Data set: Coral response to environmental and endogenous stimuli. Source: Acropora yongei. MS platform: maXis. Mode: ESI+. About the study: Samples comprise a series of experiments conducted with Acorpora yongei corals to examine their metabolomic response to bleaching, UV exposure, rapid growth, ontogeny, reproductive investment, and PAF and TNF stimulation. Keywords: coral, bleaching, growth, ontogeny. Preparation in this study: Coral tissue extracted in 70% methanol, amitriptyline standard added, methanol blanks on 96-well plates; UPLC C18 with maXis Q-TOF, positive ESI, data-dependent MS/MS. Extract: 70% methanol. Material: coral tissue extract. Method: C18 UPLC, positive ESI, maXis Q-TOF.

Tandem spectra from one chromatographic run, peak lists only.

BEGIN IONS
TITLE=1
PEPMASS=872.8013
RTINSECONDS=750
226.9525 100
430.9095 38
362.9274 27
498.9021 23
838.8259 21
227.9607 20
428.9788 18
158.9654 17
294.9482 17
634.8862 17
702.8752 17
381.1512 16
265.9581 15
470.0011 15
END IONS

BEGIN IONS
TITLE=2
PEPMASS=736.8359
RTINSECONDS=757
226.9527 100
90.9738 30
566.8881 29
158.9664 29
430.9131 25
362.9302 23
431.9216 22
242.9244 22
567.8855 20
498.9030 19
294.9467 19
482.8782 16
561.4838 15
411.2373 14
END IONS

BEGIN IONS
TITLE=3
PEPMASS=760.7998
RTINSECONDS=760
226.9502 100
362.9305 50
352.9006 45
294.9399 37
404.9187 37
353.9015 31
336.9298 30
430.9152 28
407.3499 23
422.8847 22
420.8885 20
419.3179 19
265.9651 19
434.8929 18
END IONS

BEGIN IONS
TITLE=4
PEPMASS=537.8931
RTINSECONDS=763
129.9858 100
200.9515 99
265.9670 92
158.9619 86
535.3255 47
164.9377 41
295.0024 39
226.9503 38
203.2307 38
366.8885 36
438.8582 36
174.9431 34
197.9828 34
230.9258 33
END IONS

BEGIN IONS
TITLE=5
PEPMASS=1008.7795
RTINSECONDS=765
226.9539 100
430.9130 72
362.9252 32
498.9075 27
770.8516 27
158.9622 24
980.6895 21
540.8792 21
326.9208 20
702.8758 20
437.2047 19
401.9545 19
295.9603 18
699.1807 17
END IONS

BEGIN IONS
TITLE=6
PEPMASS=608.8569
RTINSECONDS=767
336.9263 100
200.9510 76
265.9615 75
226.9521 68
404.9176 65
337.9280 27
430.9211 25
238.8773 21
405.9120 21
574.3356 20
124.0365 18
270.9753 18
401.9385 18
158.9835 17
END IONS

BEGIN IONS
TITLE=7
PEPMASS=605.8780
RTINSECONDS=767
200.9502 100
158.9605 73
226.9538 49
265.9615 45
267.9680 28
96.0148 19
574.3260 18
234.1183 18
266.9604 18
366.9114 17
539.2744 17
336.9309 16
434.3422 16
603.5433 16
END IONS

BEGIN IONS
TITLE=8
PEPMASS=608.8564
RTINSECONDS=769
336.9254 100
200.9529 70
226.9508 36
265.9616 35
404.9123 32
401.9453 26
362.9253 26
430.9206 24
197.9739 18
592.6505 17
593.6171 16
129.9863 16
515.8939 16
309.9809 15
END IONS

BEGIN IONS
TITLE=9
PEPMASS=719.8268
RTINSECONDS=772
226.9505 100
362.9321 46
717.5472 38
200.9520 25
336.9221 25
447.9001 25
309.2142 23
243.9419 23
551.4913 22
451.0139 21
295.9458 21
379.9060 21
566.8865 21
311.1244 20
END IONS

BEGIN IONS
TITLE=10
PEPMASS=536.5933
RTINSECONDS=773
129.9877 100
158.9605 71
197.9706 63
226.9443 55
265.9575 49
200.9471 45
226.9954 42
332.2309 37
470.8465 36
161.0550 33
161.0247 32
366.9066 32
282.2852 30
228.9576 28
END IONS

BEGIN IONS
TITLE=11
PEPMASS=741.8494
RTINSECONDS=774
226.9489 100
336.9250 62
265.9617 59
200.9534 43
404.9086 35
158.9628 34
362.9215 30
430.9146 28
401.9340 20
242.9290 17
642.1378 16
446.8912 16
375.9308 15
327.9819 15
END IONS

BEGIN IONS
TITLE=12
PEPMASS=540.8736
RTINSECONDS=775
200.9495 100
226.9481 33
129.9856 28
537.6115 19
158.9641 18
265.9531 16
197.9730 15
256.0548 15
538.6160 15
269.0102 14
285.3296 13
384.9123 13
174.9370 12
130.9792 11
END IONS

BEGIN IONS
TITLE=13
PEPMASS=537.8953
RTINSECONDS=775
200.9505 100
226.9482 71
158.9596 61
197.9741 48
129.9860 43
535.3090 43
265.9600 41
235.1231 31
133.0967 30
459.2751 29
132.9871 28
336.9188 25
294.1027 24
294.9293 24
END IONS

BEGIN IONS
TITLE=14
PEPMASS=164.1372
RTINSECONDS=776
135.1029 100
134.0956 68
136.1044 37
121.0891 25
149.1193 24
120.0793 16
148.1108 16
122.0915 13
150.1198 11
146.0954 7
109.0829 7
118.0609 6
147.8331 6
134.1341 5
END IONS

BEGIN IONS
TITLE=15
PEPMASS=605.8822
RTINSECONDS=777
265.9568 100
200.9516 86
226.9483 75
158.9642 41
197.9765 40
603.3961 28
266.9607 27
129.9856 27
268.9414 20
310.9091 19
282.9508 18
332.9993 18
267.9762 18
166.0966 16
END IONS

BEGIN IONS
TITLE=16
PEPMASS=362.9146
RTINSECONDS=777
158.9636 100
230.0579 26
226.9509 17
232.0596 16
90.9768 12
240.0570 8
333.1490 8
243.0532 8
344.2205 8
231.0640 8
241.0557 7
361.2369 7
179.1022 7
104.9677 6
END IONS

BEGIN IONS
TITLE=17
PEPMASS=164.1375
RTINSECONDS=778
135.1044 100
134.0955 63
149.1196 40
136.1066 19
120.0836 19
121.0885 16
106.0655 8
108.0981 7
146.0940 7
150.1207 7
103.0538 6
107.0722 6
148.1087 6
147.1012 6
END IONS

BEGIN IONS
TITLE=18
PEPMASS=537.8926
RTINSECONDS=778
200.9517 100
129.9874 58
197.9724 38
265.9637 37
375.2251 21
226.9475 19
267.9573 19
475.9036 19
296.1888 18
337.0215 18
322.1764 17
255.1071 17
272.3175 16
299.3000 16
END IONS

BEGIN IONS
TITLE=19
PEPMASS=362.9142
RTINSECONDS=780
158.9626 100
230.0583 30
226.9517 26
90.9785 24
232.0537 16
240.0558 16
148.1069 12
238.0311 11
158.9894 11
242.0526 10
91.9782 9
168.9741 7
199.1003 7
348.0597 7
END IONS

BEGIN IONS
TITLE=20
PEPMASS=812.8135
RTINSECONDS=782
226.9511 100
472.9016 52
150.1265 43
608.8779 41
540.8907 31
430.9087 24
541.9142 24
336.9277 23
362.9118 23
498.8949 23
469.9238 21
294.9320 18
401.9343 18
242.9233 18
END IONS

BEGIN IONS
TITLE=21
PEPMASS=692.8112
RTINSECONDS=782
226.9500 100
216.9161 37
352.8955 27
540.8765 19
294.9352 19
404.9052 18
690.6245 16
434.9116 13
217.9229 12
336.9228 12
420.8826 12
478.2665 12
285.9040 11
284.9100 11
END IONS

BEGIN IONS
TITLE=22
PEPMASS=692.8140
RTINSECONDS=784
226.9485 100
420.8795 69
430.9117 48
362.9230 39
158.9637 37
608.8578 31
200.9440 30
489.8819 30
404.9066 29
472.8933 25
422.8742 24
227.9454 21
78.0636 21
336.9252 21
END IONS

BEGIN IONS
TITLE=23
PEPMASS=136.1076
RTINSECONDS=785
121.0877 100
136.1108 44
120.0801 34
106.0647 22
122.0922 10
134.0957 7
118.0636 7
117.0641 5
115.0564 5
94.0619 4
121.0486 4
133.0900 4
103.0528 4
END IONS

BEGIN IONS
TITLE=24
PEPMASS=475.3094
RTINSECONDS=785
200.9525 100
158.9619 74
342.1574 30
473.2559 27
459.2046 22
203.0614 21
90.9746 21
391.2026 21
108.9474 19
135.0016 19
243.9336 18
227.9543 18
132.9905 17
225.1027 17
END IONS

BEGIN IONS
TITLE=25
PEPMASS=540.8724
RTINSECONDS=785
200.9498 100
226.9478 41
158.9658 29
286.9845 12
197.9748 11
221.9637 11
201.9534 11
176.9290 10
90.9746 10
242.9293 10
263.9765 10
265.9601 10
129.9868 9
294.9346 9
END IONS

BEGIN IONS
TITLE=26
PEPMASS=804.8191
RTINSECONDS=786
226.9489 100
430.9109 48
362.9222 36
634.8762 28
498.9012 27
158.9632 24
702.8597 24
802.5153 22
770.8445 22
566.8802 15
294.9342 13
363.9215 12
431.9113 12
703.8436 11
END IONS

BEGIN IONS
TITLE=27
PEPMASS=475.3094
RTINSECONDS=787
200.9518 100
158.9633 96
226.9418 42
147.9996 42
473.3281 35
135.0063 32
415.2701 32
174.9546 29
228.9531 28
229.2031 26
392.4516 24
472.3388 23
238.0024 21
310.9223 20
END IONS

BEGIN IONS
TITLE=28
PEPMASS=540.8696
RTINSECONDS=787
200.9495 100
226.9504 23
310.9127 15
538.6133 14
243.9462 13
402.1703 13
134.9994 12
174.9360 12
201.9599 11
198.9703 11
107.9661 11
202.9580 10
519.1989 10
453.1690 9
END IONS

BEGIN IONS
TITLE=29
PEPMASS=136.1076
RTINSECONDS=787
121.0880 100
120.0779 59
106.0662 34
136.1092 34
134.0961 32
122.0905 28
118.0715 9
104.0559 8
94.0604 8
103.0539 8
92.0543 8
91.0525 7
93.0691 7
107.0656 6
END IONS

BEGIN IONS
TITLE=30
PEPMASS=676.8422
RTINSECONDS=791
200.9506 100
336.9245 82
226.9498 53
362.9271 28
430.9113 25
106.9477 16
242.9225 14
337.9296 11
378.9112 11
158.9641 11
446.8532 11
472.8892 10
472.9204 10
311.9226 10
END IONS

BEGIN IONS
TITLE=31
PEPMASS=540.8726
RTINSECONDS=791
200.9509 100
226.9506 31
158.9693 10
201.9537 8
310.9259 7
315.9305 7
174.9418 6
384.8307 6
538.8101 6
374.9127 5
242.9234 5
201.1472 5
418.8488 5
277.7299 5
END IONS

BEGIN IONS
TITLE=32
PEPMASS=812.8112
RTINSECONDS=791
226.9510 100
472.8982 62
540.8889 59
362.9245 47
242.9234 34
336.9217 29
609.8829 28
608.8737 26
676.8625 25
430.9122 23
158.9629 18
378.9016 18
227.9606 16
219.0216 16
END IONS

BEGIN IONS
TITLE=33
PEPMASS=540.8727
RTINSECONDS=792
200.9514 100
226.9496 32
242.9293 12
158.9646 10
336.9323 10
201.9517 8
378.9334 7
174.9559 6
362.9144 6
106.9488 6
129.9831 6
220.9643 6
238.9168 5
151.1477 5
END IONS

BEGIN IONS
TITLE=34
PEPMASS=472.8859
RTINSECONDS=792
200.9538 100
226.9488 36
174.9475 32
158.9625 31
242.9315 30
135.0037 23
244.9218 20
107.9638 18
201.9471 17
303.1516 17
247.9115 15
160.9667 14
198.9520 14
310.9210 14
END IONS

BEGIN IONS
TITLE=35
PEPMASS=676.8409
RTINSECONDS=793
200.9510 100
336.9277 67
226.9510 41
158.9615 23
404.9146 13
362.9266 12
174.9373 12
242.9241 11
227.9517 10
430.9310 10
288.9182 8
490.6957 8
474.9102 8
645.9211 7
END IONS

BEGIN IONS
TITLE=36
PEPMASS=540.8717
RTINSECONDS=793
200.9518 100
226.9498 46
158.9626 20
242.9271 14
369.2126 9
243.9446 9
268.9369 9
230.9251 8
310.9249 8
106.9487 8
244.9154 7
201.9583 7
348.8553 7
360.9006 7
END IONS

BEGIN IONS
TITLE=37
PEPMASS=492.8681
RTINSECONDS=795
220.9339 100
288.9199 46
221.9306 14
224.0241 10
222.9332 10
325.8763 9
210.9071 9
388.8775 9
158.9646 9
398.8104 9
405.1826 9
226.9484 9
310.9059 9
464.8403 9
END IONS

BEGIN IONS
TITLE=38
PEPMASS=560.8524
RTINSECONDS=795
220.9335 100
288.9220 75
158.9626 27
226.9502 26
200.9530 19
221.9384 12
216.9201 12
121.1033 11
106.9546 11
221.2461 11
222.9234 11
366.8941 11
181.1183 11
289.9239 11
END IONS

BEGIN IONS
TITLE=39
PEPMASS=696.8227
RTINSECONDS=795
288.9202 100
424.8909 53
226.9510 49
158.9618 27
356.9155 22
230.9306 18
560.8766 18
289.9212 16
501.6126 15
362.9333 15
594.8395 14
228.9479 14
264.8968 14
694.3125 14
END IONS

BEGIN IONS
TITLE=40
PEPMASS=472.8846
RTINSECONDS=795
200.9508 100
226.9529 80
220.9340 69
292.9002 64
246.9465 51
267.9796 41
245.0487 37
90.9769 36
262.9182 34
240.7282 32
158.9610 32
197.0751 30
277.0003 30
368.8599 29
END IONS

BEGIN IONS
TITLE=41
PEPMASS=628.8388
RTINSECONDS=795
288.9201 100
226.9479 29
220.9328 15
158.9646 13
239.9353 9
468.2922 9
122.9301 9
290.9247 9
548.8618 8
362.9252 8
420.9035 8
221.9320 7
280.8992 7
571.3221 7
END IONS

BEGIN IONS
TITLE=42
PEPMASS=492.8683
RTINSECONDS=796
220.9341 100
288.9180 64
221.9379 34
289.9201 24
426.7922 19
354.8842 19
238.9485 17
491.3087 16
158.9624 16
418.1815 15
218.9276 15
309.8640 14
407.8118 14
261.0312 14
END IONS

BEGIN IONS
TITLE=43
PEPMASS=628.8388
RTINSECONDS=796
288.9189 100
220.9343 54
242.9249 33
226.9493 29
560.8686 22
424.9068 22
246.9846 21
224.9371 21
132.9891 20
558.4674 20
357.1410 20
376.8693 19
414.8956 18
416.8599 18
END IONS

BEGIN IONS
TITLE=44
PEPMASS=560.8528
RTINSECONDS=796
288.9232 100
220.9342 51
158.9633 16
226.9467 16
308.8817 15
410.1461 14
238.9505 13
338.0271 13
124.9287 11
422.8666 10
478.3381 10
289.9310 10
246.9346 9
354.8879 9
END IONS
